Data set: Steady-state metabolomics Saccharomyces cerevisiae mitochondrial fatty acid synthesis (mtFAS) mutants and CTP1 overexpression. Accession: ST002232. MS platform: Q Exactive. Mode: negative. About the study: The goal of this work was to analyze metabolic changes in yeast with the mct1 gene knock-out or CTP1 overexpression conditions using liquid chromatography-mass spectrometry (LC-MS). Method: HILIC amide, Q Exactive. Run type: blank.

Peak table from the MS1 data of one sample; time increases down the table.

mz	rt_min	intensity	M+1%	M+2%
141.021	4.82	3.9e6	-	-
145.016	4.82	2.2e6	-	-
129.034	4.82	1.9e6	-	-
198.042	4.82	1.8e6	-	-
156.032	4.82	1.7e6	-	-
168.032	4.82	1.3e6	-	-
145.040	4.82	1.1e6	-	-
103.018	4.82	1.1e6	-	-
120.033	4.82	8.8e5	-	-
184.027	4.82	8.6e5	-	-
101.000	4.84	1.4e6	-	-
106.049	4.84	1.3e6	-	-
121.028	4.89	4.0e6	-	-
91.034	4.89	1.8e6	-	-
156.032	4.89	1.7e6	-	-
130.029	4.89	1.6e6	-	-
103.018	4.89	1.3e6	-	-
93.013	4.89	9.5e5	-	-
118.045	4.89	8.6e5	-	-
103.018	4.93	1.4e6	-	-
106.045	4.94	3.5e6	-	-
106.036	4.94	1.4e6	-	-
212.069	4.94	8.9e5	-	-
212.077	4.94	7.7e5	-	-
133.045	4.97	7.8e5	-	-
91.034	5.00	1.5e6	-	-
94.005	5.01	1.5e6	-	-
169.016	5.01	8.4e5	-	-
134.047	5.01	8.1e5	-	-
141.021	5.01	3.8e6	-	-
132.040	5.01	3.0e6	-	-
212.058	5.01	2.7e6	-	-
118.005	5.01	2.5e6	-	-
250.085	5.01	1.8e6	-	-
156.032	5.01	1.7e6	-	-
133.016	5.01	1.6e6	-	-
114.010	5.01	1.4e6	-	-
168.032	5.01	1.4e6	-	-
147.040	5.01	1.3e6	-	-
142.016	5.01	1.3e6	-	-
209.058	5.01	1.3e6	-	-
169.040	5.01	1.1e6	-	-
221.058	5.01	1.1e6	-	-
194.047	5.01	1.0e6	-	-
236.069	5.01	9.4e5	-	-
144.032	5.01	9.1e5	-	-
210.042	5.01	8.8e5	-	-
157.016	5.01	8.6e5	-	-
224.069	5.01	8.1e5	-	-
225.053	5.01	8.0e5	-	-
135.971	5.02	1.6e6	-	-
81.046	5.03	2.8e6	-	-
144.021	5.03	2.7e6	-	-
174.042	5.03	2.1e6	-	-
198.042	5.03	1.9e6	-	-
145.016	5.03	1.8e6	-	-
171.031	5.03	1.8e6	-	-
173.066	5.03	1.8e6	-	-
124.015	5.03	1.7e6	-	-
103.018	5.03	1.4e6	-	-
279.111	5.03	1.3e6	-	-
175.026	5.03	1.3e6	-	-
226.093	5.03	1.3e6	-	-
224.058	5.03	1.2e6	-	-
280.095	5.03	1.2e6	-	-
145.040	5.03	1.1e6	-	-
213.053	5.03	9.1e5	-	-
184.027	5.03	7.8e5	-	-
97.005	5.04	3.0e6	-	-
119.045	5.04	2.4e6	-	-
186.042	5.04	2.3e6	-	-
101.000	5.04	1.4e6	-	-
120.061	5.04	1.4e6	-	-
113.000	5.04	1.1e6	-	-
254.079	5.04	1.1e6	-	-
158.060	5.04	1.1e6	-	-
122.049	5.04	9.6e5	-	-
180.042	5.04	9.6e5	-	-
118.045	5.04	9.5e5	-	-
100.004	5.04	8.7e5	-	-
115.052	5.06	8.3e5	-	-
225.078	5.07	8.0e5	-	-
305.127	5.08	1.9e6	-	-
262.084	5.08	1.5e6	-	-
293.127	5.08	1.5e6	-	-
277.095	5.08	1.3e6	-	-
280.131	5.08	1.2e6	-	-
321.122	5.08	1.1e6	-	-
307.106	5.08	9.1e5	-	-
332.137	5.08	9.0e5	-	-
278.079	5.08	8.1e5	-	-
267.111	5.08	8.0e5	-	-
141.021	5.08	3.4e6	-	-
118.005	5.08	2.7e6	-	-
145.016	5.08	2.2e6	-	-
198.042	5.08	1.6e6	-	-
103.018	5.08	1.6e6	-	-
226.085	5.08	1.4e6	-	-
221.058	5.08	1.1e6	-	-
93.013	5.08	8.9e5	-	-
